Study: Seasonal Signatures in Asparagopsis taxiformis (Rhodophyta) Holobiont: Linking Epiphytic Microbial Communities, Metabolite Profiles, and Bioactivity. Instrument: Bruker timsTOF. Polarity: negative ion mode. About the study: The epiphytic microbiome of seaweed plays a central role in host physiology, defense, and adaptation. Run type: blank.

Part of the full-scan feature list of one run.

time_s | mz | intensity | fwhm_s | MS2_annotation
19 | 143.9160 | 2.4e3 | 18 |
27 | 134.8948 | 1.5e4 | 5 |
27 | 119.9471 | 1.5e4 | 4 |
29 | 246.8984 | 2.9e3 | 7 |
30 | 249.1271 | 8.7e3 | 5 |
30 | 186.1140 | 6.5e3 | 6 |
30 | 219.9924 | 4.5e3 | 7 |
30 | 120.0667 | 3.6e3 | 9 |
30 | 352.8638 | 3.4e3 | 7 |
30 | 118.9518 | 3.2e3 | 11 |
30 | 116.9726 | 3.0e3 | 10 |
30 | 612.7974 | 2.8e3 | 6 |
30 | 392.8554 | 2.5e3 | 6 |
30 | 286.8913 | 2.4e3 | 8 |
30 | 458.8270 | 2.3e3 | 9 |
30 | 100.9337 | 2.2e3 | 6 |
32 | 400.8685 | 9.3e3 | 14 |
32 | 294.9044 | 7.6e3 | 18 |
32 | 312.9145 | 5.9e3 | 13 |
32 | 440.8606 | 5.6e3 | 8 |
32 | 506.8330 | 3.7e3 | 7 |
32 | 239.0779 | 3.5e3 | 6 |
32 | 546.8253 | 2.5e3 | 5 |
32 | 347.8866 | 2.0e3 | 7 |
32 | 364.8744 | 1.8e3 | 8 |
32 | 376.9068 | 1.6e3 | 7 |
32 | 310.9350 | 1.6e3 | 9 |
33 | 334.8967 | 1.0e4 | 16 |
33 | 228.9322 | 1.0e4 | 18 |
33 | 206.9503 | 8.0e3 | 23 |
33 | 434.8452 | 2.5e3 | 28 |
33 | 162.9603 | 2.2e3 | 49 |
33 | 244.9061 | 1.7e3 | 18 |
34 | 416.8420 | 1.9e3 | 15 |
34 | 344.8782 | 1.7e3 | 7 |
35 | 194.9061 | 1.6e4 | 424 |
35 | 204.9135 | 1.9e3 | 27 |
35 | 264.9087 | 1.8e3 | 57 |
36 | 500.8155 | 2.4e3 | 18 |
36 | 244.8753 | 1.7e3 | 22 |
37 | 350.8703 | 2.3e3 | 22 |
38 | 140.9783 | 2.2e3 | 20 |
38 | 288.8876 | 2.0e3 | 38 |
38 | 176.8955 | 2.0e3 | 97 |
38 | 156.9435 | 1.7e3 | 49 |
39 | 143.9159 | 2.3e3 | 30 |
42 | 195.9062 | 2.8e3 | 98 |
42 | 224.9164 | 1.9e3 | 56 |
45 | 134.9235 | 2.2e3 | 40 |
49 | 346.8486 | 1.7e3 | 41 |
64 | 272.8838 | 2.1e3 | 77 |
73 | 255.2333 | 1.7e3 | 143 |
133 | 234.9761 | 1.8e3 | 150 |
141 | 346.8488 | 1.6e3 | 25 |
186 | 272.8838 | 1.6e3 | 54 |
224 | 255.2334 | 1.8e3 | 44 |
228 | 134.9235 | 2.0e3 | 230 |
251 | 288.8876 | 2.8e3 | 236 |
252 | 264.9258 | 1.6e3 | 38 |
256 | 272.8837 | 1.7e3 | 31 |
257 | 420.1876 | 4.1e3 | 7 |
260 | 346.8492 | 1.8e3 | 77 |
264 | 262.9076 | 1.8e3 | 127 |
269 | 222.9152 | 5.4e3 | 236 |
270 | 156.9433 | 2.1e3 | 218 |
273 | 306.8978 | 2.2e3 | 123 |
273 | 291.8963 | 2.0e3 | 83 |
283 | 246.9303 | 1.8e3 | 76 |
284 | 176.8954 | 1.7e3 | 122 |
289 | 328.8804 | 4.9e3 | 212 |
289 | 138.9107 | 2.0e3 | 41 |
290 | 394.8511 | 4.3e3 | 108 |
295 | 344.8780 | 1.7e3 | 71 |
296 | 176.8954 | 1.8e3 | 23 |
301 | 364.8740 | 1.8e3 | 63 |
309 | 299.0447 | 3.1e3 | 19 |
312 | 261.0598 | 5.3e3 | 33 |
314 | 339.0036 | 1.7e3 | 26 |
315 | 241.0753 | 2.2e3 | 34 |
317 | 512.9813 | 1.7e3 | 24 |
320 | 239.0778 | 2.6e4 | 33 |
320 | 301.0524 | 3.6e3 | 24 |
320 | 407.0165 | 1.7e3 | 26 |
321 | 221.0675 | 4.4e3 | 31 |
324 | 440.1820 | 9.6e3 | 9 |
325 | 418.1998 | 1.7e5 | 9 |
325 | 480.1744 | 3.9e3 | 8 |
325 | 586.1392 | 2.1e3 | 7 |
325 | 546.1463 | 1.9e3 | 4 |
327 | 157.1235 | 1.3e4 | 10 |
329 | 293.1762 | 1.3e5 | 6 | C17H25O4-
329 | 236.1057 | 4.0e4 | 6 |
329 | 221.1545 | 2.7e4 | 6 |
329 | 220.1469 | 1.7e4 | 7 |
329 | 315.1580 | 9.8e3 | 6 |
329 | 355.1503 | 5.1e3 | 6 |
329 | 461.1148 | 3.9e3 | 6 |
329 | 377.1583 | 3.0e3 | 5 |
329 | 527.0869 | 2.9e3 | 5 |
329 | 421.1221 | 2.4e3 | 5 |
329 | 567.0798 | 2.0e3 | 6 |
331 | 144.9651 | 1.7e3 | 100 |
332 | 176.8954 | 1.7e3 | 65 |
333 | 309.1708 | 3.4e3 | 12 |
338 | 306.8979 | 1.8e3 | 71 |
344 | 311.8928 | 2.1e3 | 62 |
344 | 246.9302 | 1.8e3 | 30 |
349 | 434.8478 | 3.4e3 | 192 |
349 | 397.8601 | 2.2e3 | 67 |
350 | 291.8961 | 2.3e3 | 66 |
351 | 344.8782 | 2.4e3 | 76 |
352 | 364.8750 | 2.2e3 | 83 |
359 | 100.9858 | 8.0e3 | 121 |
359 | 284.8677 | 1.8e3 | 125 |
363 | 171.1392 | 4.7e3 | 9 |
363 | 500.8155 | 2.4e3 | 192 |
367 | 209.1549 | 4.4e3 | 9 |
367 | 241.2177 | 1.6e3 | 21 |
368 | 347.8869 | 3.1e3 | 86 |
370 | 522.8066 | 2.0e3 | 115 |
372 | 334.8967 | 2.0e4 | 139 |
372 | 144.9756 | 7.4e3 | 117 |
372 | 277.1814 | 2.1e3 | 4 |
373 | 122.9677 | 9.4e3 | 195 |
374 | 206.1553 | 6.3e3 | 7 |
375 | 546.8255 | 2.2e3 | 145 |
377 | 235.1216 | 4.0e4 | 6 |
377 | 221.1547 | 2.6e4 | 6 |
377 | 292.1920 | 1.9e4 | 6 | C17H26NO3-
377 | 204.9135 | 4.1e3 | 207 |
377 | 352.2128 | 3.7e3 | 6 |
377 | 328.1684 | 2.7e3 | 5 |
377 | 220.1468 | 2.7e3 | 9 |
377 | 204.9708 | 2.1e3 | 240 |
379 | 312.9146 | 9.1e3 | 193 |
380 | 228.9322 | 1.8e4 | 209 |
380 | 506.8327 | 4.7e3 | 119 |
380 | 223.0285 | 2.8e3 | 7 |
381 | 350.8707 | 4.9e3 | 137 |
382 | 376.9071 | 2.4e3 | 209 |
382 | 417.8586 | 2.2e3 | 98 |
383 | 310.9354 | 2.3e3 | 154 |
384 | 400.8684 | 1.8e4 | 122 |
385 | 270.9428 | 2.3e3 | 237 |
387 | 416.8423 | 4.8e3 | 115 |
387 | 416.8995 | 2.0e3 | 114 |
388 | 294.9042 | 1.4e4 | 194 |
388 | 456.8348 | 3.1e3 | 109 |
388 | 184.9681 | 2.0e3 | 138 |
389 | 162.9602 | 4.7e3 | 198 |
390 | 401.8707 | 1.7e3 | 92 |
391 | 440.8608 | 7.5e3 | 115 |
392 | 277.1846 | 2.1e4 | 12 |
392 | 244.8752 | 3.4e3 | 153 |
392 | 178.9031 | 2.6e3 | 156 |
394 | 367.8830 | 2.6e3 | 91 |
394 | 271.2286 | 2.2e3 | 9 |
395 | 188.9395 | 3.0e4 | 214 |
396 | 206.9502 | 1.4e4 | 209 |
397 | 310.8782 | 4.2e3 | 145 |
398 | 612.7973 | 3.2e3 | 102 |
399 | 544.9675 | 5.5e3 | 6 |
399 | 480.9704 | 1.7e3 | 4 |
400 | 297.1535 | 6.2e3 | 10 |
402 | 265.1482 | 1.5e4 | 6 |
403 | 166.9575 | 2.4e3 | 180 |
406 | 244.9062 | 3.8e3 | 158 |
406 | 384.8765 | 1.7e3 | 34 |
407 | 291.2004 | 1.9e4 | 12 |
407 | 540.8157 | 1.6e3 | 85 |
410 | 176.8955 | 1.6e3 | 43 |
413 | 594.9643 | 5.3e3 | 6 |
415 | 140.9783 | 4.8e3 | 189 |
416 | 311.1691 | 2.2e4 | 11 |
418 | 309.1743 | 7.7e3 | 6 |
421 | 274.1815 | 1.3e4 | 7 |
422 | 305.2162 | 1.3e4 | 10 |
422 | 199.1706 | 7.0e3 | 8 |
424 | 458.8281 | 2.1e3 | 142 |
426 | 353.2010 | 4.6e3 | 5 |
427 | 138.9106 | 2.3e3 | 178 |
428 | 144.9651 | 1.8e3 | 58 |
431 | 325.1847 | 3.2e4 | 11 |
432 | 397.2271 | 2.4e3 | 4 |
434 | 293.1784 | 1.2e4 | 8 |
436 | 319.2317 | 4.0e3 | 8 |
439 | 118.9519 | 3.0e3 | 128 |
440 | 246.9429 | 2.1e3 | 197 |
441 | 352.8634 | 3.7e3 | 153 |
444 | 225.1862 | 3.6e3 | 5 |
445 | 339.2004 | 3.5e4 | 11 |
445 | 379.1924 | 1.9e3 | 8 |
449 | 653.3025 | 5.1e3 | 6 |
451 | 337.2057 | 7.0e3 | 5 |
451 | 213.1862 | 3.5e3 | 7 |
451 | 449.3274 | 2.7e3 | 5 |
454 | 392.8557 | 2.5e3 | 132 |
459 | 381.2321 | 4.4e3 | 5 |
460 | 473.2825 | 1.8e4 | 6 |
462 | 286.8911 | 3.2e3 | 120 |
463 | 425.2585 | 3.3e3 | 4 |
463 | 297.2441 | 1.9e3 | 14 |
465 | 321.2105 | 5.0e3 | 5 |
467 | 246.8985 | 3.9e3 | 102 |
467 | 469.2847 | 2.0e3 | 5 |
470 | 263.1659 | 3.1e3 | 5 |
471 | 313.2752 | 4.6e3 | 8 |
472 | 239.2020 | 8.9e3 | 7 |
472 | 233.1552 | 4.1e3 | 4 |
474 | 255.2333 | 4.6e4 | 10 |
480 | 227.2021 | 9.1e4 | 7 |
482 | 180.9263 | 2.2e3 | 136 |
483 | 419.1518 | 1.7e3 | 16 |
484 | 429.2139 | 2.0e3 | 77 |
486 | 250.1450 | 2.8e3 | 4 |
497 | 205.1599 | 1.9e5 | 6 |
498 | 156.9550 | 1.8e3 | 50 |
499 | 253.2176 | 1.4e5 | 8 |
499 | 134.9732 | 2.8e3 | 86 |
499 | 535.2121 | 2.1e3 | 65 |
501 | 281.2491 | 1.2e4 | 18 |
503 | 443.1417 | 2.5e3 | 46 |
503 | 511.2511 | 1.6e3 | 54 |
505 | 345.2835 | 1.8e3 | 56 |
508 | 241.2176 | 1.1e5 | 8 |
512 | 353.3064 | 3.3e4 | 7 |
512 | 469.2389 | 3.5e3 | 68 |
512 | 489.2687 | 3.1e3 | 74 |
515 | 691.2870 | 3.4e3 | 65 |
515 | 343.2678 | 3.2e3 | 42 |
516 | 433.3325 | 3.0e3 | 6 |
518 | 341.3066 | 4.1e3 | 8 |
518 | 365.2190 | 1.9e3 | 36 |
521 | 279.2334 | 2.3e4 | 10 |
521 | 429.2475 | 6.0e3 | 77 |
521 | 487.2040 | 2.1e3 | 65 |
522 | 484.3060 | 9.9e3 | 6 |
522 | 284.2600 | 3.9e3 | 56 |
522 | 184.8638 | 1.7e3 | 39 |
523 | 690.2837 | 9.5e3 | 63 |
525 | 465.2244 | 4.7e3 | 61 |
525 | 327.1799 | 2.5e3 | 42 |
525 | 270.2524 | 1.9e3 | 25 |
526 | 267.2332 | 3.2e4 | 10 |
526 | 351.2910 | 1.9e4 | 9 |
526 | 527.2019 | 1.8e3 | 64 |
528 | 341.2701 | 3.9e3 | 7 |
528 | 481.3325 | 3.2e3 | 6 |
529 | 534.3024 | 7.5e3 | 6 |
529 | 496.2823 | 2.4e3 | 40 |
531 | 521.2196 | 2.9e3 | 46 |
531 | 154.9475 | 2.7e3 | 85 |
531 | 369.2807 | 2.1e3 | 64 |
532 | 467.2309 | 5.6e3 | 82 |
532 | 116.9726 | 3.2e3 | 76 |
534 | 672.2933 | 4.1e3 | 25 |
534 | 476.2758 | 3.3e3 | 40 |
534 | 172.9581 | 3.2e3 | 89 |
534 | 702.3304 | 1.7e3 | 40 |
534 | 466.2264 | 1.6e3 | 53 |
535 | 516.2882 | 5.3e3 | 40 |
535 | 525.2106 | 2.4e3 | 60 |
537 | 255.2333 | 1.5e6 | 8 |
537 | 585.5285 | 2.0e4 | 8 |
537 | 680.3179 | 4.6e3 | 36 |
537 | 295.2259 | 4.5e3 | 6 |
537 | 323.2208 | 4.3e3 | 9 |
537 | 337.2363 | 4.2e3 | 6 |
537 | 561.4378 | 3.9e3 | 8 |
537 | 411.2583 | 2.8e3 | 94 |
537 | 523.2166 | 2.0e3 | 37 |
537 | 425.1857 | 1.8e3 | 27 |
537 | 677.2808 | 1.6e3 | 33 |
538 | 373.2032 | 2.7e3 | 6 |
538 | 355.3222 | 2.3e3 | 11 |
538 | 730.6286 | 2.0e3 | 6 |
540 | 411.1698 | 1.8e3 | 21 |
541 | 666.3034 | 1.8e3 | 24 |
543 | 811.5570 | 2.5e3 | 48 |
544 | 678.2775 | 1.9e3 | 38 |
549 | 281.2489 | 2.2e5 | 10 |
549 | 611.5440 | 4.4e3 | 9 |
551 | 295.2646 | 1.5e4 | 10 |
553 | 443.2422 | 7.8e4 | 62 |
553 | 410.2664 | 3.5e3 | 61 |
554 | 127.0015 | 2.2e3 | 58 |
558 | 269.2488 | 1.5e5 | 18 |
558 | 447.2373 | 5.1e3 | 62 |
558 | 599.5439 | 3.5e3 | 16 |
559 | 409.2649 | 1.4e4 | 68 |
561 | 469.2872 | 4.7e3 | 54 |
563 | 236.9164 | 6.1e3 | 77 |
565 | 442.2651 | 2.1e3 | 87 |
567 | 407.2656 | 1.3e5 | 68 |
567 | 453.2709 | 2.8e4 | 39 |
569 | 467.2868 | 3.7e4 | 58 |
569 | 648.2490 | 1.6e3 | 8 |
570 | 658.2775 | 2.0e4 | 13 |
570 | 672.2936 | 1.3e4 | 13 |
570 | 652.2870 | 2.5e3 | 9 |
570 | 448.2401 | 1.9e3 | 54 |
572 | 488.2574 | 2.2e3 | 11 |
574 | 297.2797 | 4.0e3 | 11 |
574 | 720.2952 | 3.4e3 | 11 |
574 | 382.3767 | 2.2e3 | 32 |
574 | 328.2861 | 2.1e3 | 9 |
574 | 945.4799 | 2.1e3 | 17 |
578 | 439.4157 | 2.7e3 | 40 |
578 | 435.2967 | 2.2e3 | 86 |
580 | 381.3737 | 8.7e3 | 26 |
580 | 242.1763 | 1.7e3 | 9 |
582 | 295.2646 | 1.2e5 | 11 |
582 | 339.3272 | 1.2e4 | 13 |
582 | 625.5593 | 3.3e3 | 11 |
584 | 441.2628 | 6.4e3 | 85 |
585 | 516.2882 | 2.0e4 | 17 |
585 | 676.2784 | 1.2e4 | 17 |
585 | 680.3180 | 5.5e3 | 19 |
585 | 666.3028 | 3.3e3 | 23 |
585 | 563.2486 | 2.0e3 | 52 |
585 | 456.2708 | 1.8e3 | 30 |
587 | 686.3084 | 2.2e5 | 17 |
587 | 700.3242 | 1.2e5 | 17 |
587 | 640.3031 | 1.7e4 | 17 |
587 | 476.2756 | 8.8e3 | 17 |
587 | 496.2822 | 7.9e3 | 17 |
587 | 556.3009 | 6.5e3 | 17 |
587 | 405.0370 | 5.1e3 | 19 |
587 | 305.0033 | 3.6e3 | 15 |
587 | 536.2947 | 3.5e3 | 13 |
587 | 345.0156 | 2.8e3 | 17 |
589 | 658.2773 | 4.1e4 | 11 |
589 | 672.2930 | 2.6e4 | 11 |
589 | 391.0213 | 5.7e3 | 17 |
589 | 488.2568 | 5.5e3 | 11 |
589 | 332.2968 | 5.2e3 | 19 |
589 | 448.2440 | 2.9e3 | 8 |
589 | 648.2483 | 2.3e3 | 9 |
589 | 813.5177 | 1.9e3 | 39 |
589 | 812.5165 | 1.7e3 | 34 |
591 | 612.2717 | 4.5e3 | 11 |
591 | 468.2502 | 2.3e3 | 9 |
595 | 283.2644 | 6.1e5 | 8 |
595 | 613.5599 | 1.7e4 | 8 |
597 | 421.2813 | 2.4e3 | 79 |
601 | 479.3748 | 3.7e3 | 11 |
601 | 406.2888 | 2.9e3 | 62 |
602 | 309.2802 | 1.7e3 | 8 |
606 | 367.3584 | 1.9e4 | 19 |
606 | 626.2713 | 4.0e3 | 15 |
606 | 218.8310 | 2.7e3 | 134 |
606 | 411.1697 | 2.0e3 | 113 |
608 | 977.6412 | 2.3e4 | 19 |
608 | 963.6255 | 1.3e4 | 17 |
608 | 313.0788 | 7.6e3 | 8 |
608 | 216.8330 | 5.3e3 | 125 |
608 | 555.2669 | 3.0e3 | 64 |
608 | 239.0604 | 2.1e3 | 11 |
608 | 221.1546 | 1.6e3 | 69 |
610 | 451.2930 | 1.4e4 | 102 |
610 | 953.5961 | 9.3e3 | 21 |
610 | 720.2935 | 7.4e3 | 9 |
610 | 328.2858 | 5.4e3 | 9 |
610 | 917.6191 | 4.7e3 | 19 |
610 | 734.3093 | 3.0e3 | 9 |
612 | 405.2862 | 1.1e4 | 64 |
612 | 832.3236 | 4.6e3 | 36 |
612 | 818.3081 | 3.7e3 | 32 |
614 | 376.2965 | 2.7e4 | 72 |
614 | 395.3894 | 1.4e4 | 30 |
614 | 465.3074 | 3.8e3 | 70 |
614 | 456.2730 | 3.8e3 | 6 |
614 | 214.8351 | 2.8e3 | 137 |
614 | 523.3922 | 2.4e3 | 97 |
617 | 363.1849 | 2.5e3 | 108 |
619 | 375.2937 | 1.0e5 | 70 |
619 | 377.2949 | 6.4e3 | 70 |
619 | 396.3929 | 4.2e3 | 28 |
619 | 367.2626 | 1.9e3 | 72 |
619 | 1139.5143 | 1.9e3 | 13 |
619 | 536.2954 | 1.6e3 | 9 |
621 | 700.3240 | 6.7e4 | 15 |
621 | 365.2650 | 4.8e3 | 86 |
621 | 332.2954 | 3.7e3 | 15 |
621 | 405.0366 | 3.2e3 | 15 |
621 | 828.6195 | 2.6e3 | 11 |
621 | 1115.4692 | 1.7e3 | 8 |
621 | 641.3062 | 1.6e3 | 13 |
623 | 389.3093 | 2.3e5 | 79 |
623 | 886.5596 | 2.3e3 | 23 |
623 | 804.5757 | 2.0e3 | 11 |
623 | 689.3155 | 1.6e3 | 38 |
625 | 297.2801 | 2.2e3 | 45 |
627 | 915.5985 | 6.6e3 | 13 |
627 | 664.4899 | 4.1e3 | 88 |
627 | 655.4231 | 2.6e3 | 9 |
629 | 519.3907 | 3.4e5 | 98 | C28H55O8-
629 | 832.6772 | 5.5e3 | 86 |
629 | 351.2031 | 4.6e3 | 105 |
629 | 553.4951 | 2.7e3 | 13 |
